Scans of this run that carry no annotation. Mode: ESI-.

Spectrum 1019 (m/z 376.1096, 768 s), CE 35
240.265=98
332.944=55
357.962=100
358.824=59

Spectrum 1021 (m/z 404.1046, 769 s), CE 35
263.007=100
340.913=19

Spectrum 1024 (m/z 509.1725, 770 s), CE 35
165.075=100
165.972=1
195.034=1
263.255=1
313.378=1
373.132=1
421.147=1

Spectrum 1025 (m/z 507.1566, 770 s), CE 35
162.956=14
165.026=100
335.103=3
357.160=1
379.354=2

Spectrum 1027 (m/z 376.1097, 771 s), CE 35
286.096=24
313.123=46
358.254=100

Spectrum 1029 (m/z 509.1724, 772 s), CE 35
165.014=100
166.794=2
446.020=1
473.345=3

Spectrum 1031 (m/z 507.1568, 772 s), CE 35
162.940=29
165.076=100
325.250=2
340.303=1
399.189=1
417.127=2
443.782=2
446.149=2

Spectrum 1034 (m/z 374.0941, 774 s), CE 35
236.036=100

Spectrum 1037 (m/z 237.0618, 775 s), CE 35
86.980=100
99.055=1
120.996=3
128.996=48
136.090=5
147.159=2
193.208=2
201.227=1
218.983=14
221.162=9

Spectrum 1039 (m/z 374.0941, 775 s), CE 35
143.175=46
183.841=58
238.005=36
311.166=26
356.151=100

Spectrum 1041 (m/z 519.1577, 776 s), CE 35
174.956=22
207.047=100
353.260=1
387.188=1
421.372=1
459.391=1
473.375=4
483.141=1
501.121=2

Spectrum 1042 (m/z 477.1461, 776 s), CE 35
134.982=55
163.156=1
165.025=100
191.230=3
237.216=1
259.061=1
267.164=4
323.216=1
323.895=1
327.340=2
341.247=6
392.305=1
394.439=3
460.474=1

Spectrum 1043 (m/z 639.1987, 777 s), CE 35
267.198=3
297.007=24
313.175=3
333.076=9
473.113=14
477.282=10
501.281=16
503.203=100
538.288=6
576.019=7

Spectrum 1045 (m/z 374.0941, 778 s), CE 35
356.462=100
357.270=76

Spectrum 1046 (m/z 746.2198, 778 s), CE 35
459.161=100
580.141=86
645.423=41
683.943=89
701.247=72
728.196=45

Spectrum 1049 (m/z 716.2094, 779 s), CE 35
586.051=100

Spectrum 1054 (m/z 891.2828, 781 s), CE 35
387.175=44
559.496=19
871.768=100

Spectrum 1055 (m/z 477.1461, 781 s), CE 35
135.006=100
165.020=4
326.249=2
340.843=3
386.225=1

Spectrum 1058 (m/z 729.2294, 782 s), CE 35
666.104=100

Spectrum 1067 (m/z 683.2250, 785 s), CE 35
341.140=100

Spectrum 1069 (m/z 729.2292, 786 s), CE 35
710.274=100

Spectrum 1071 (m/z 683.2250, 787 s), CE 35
341.103=100

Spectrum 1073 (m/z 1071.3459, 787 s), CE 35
820.026=53
1027.846=100

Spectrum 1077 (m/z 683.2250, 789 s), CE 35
341.139=100

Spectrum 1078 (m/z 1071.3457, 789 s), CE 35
1052.157=100

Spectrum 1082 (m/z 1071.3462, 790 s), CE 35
839.912=100
919.846=50

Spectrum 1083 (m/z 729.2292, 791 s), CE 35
712.021=100

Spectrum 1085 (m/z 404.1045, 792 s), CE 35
161.064=5
242.174=71
341.101=100

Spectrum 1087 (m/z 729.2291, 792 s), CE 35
712.183=100

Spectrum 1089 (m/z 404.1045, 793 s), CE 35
224.211=4
242.174=35
341.156=100

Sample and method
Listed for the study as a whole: Petroselinum crispum, blank sample
Acquired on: LTQ-FT (Thermo Fisher Scientific)
This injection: cultivar: Paramount; tissue: shoot; treatment: greenhouse grown, 34S labeled; organism: Petroselinum crispum
Project: LC-MS analysis of parsley
Repository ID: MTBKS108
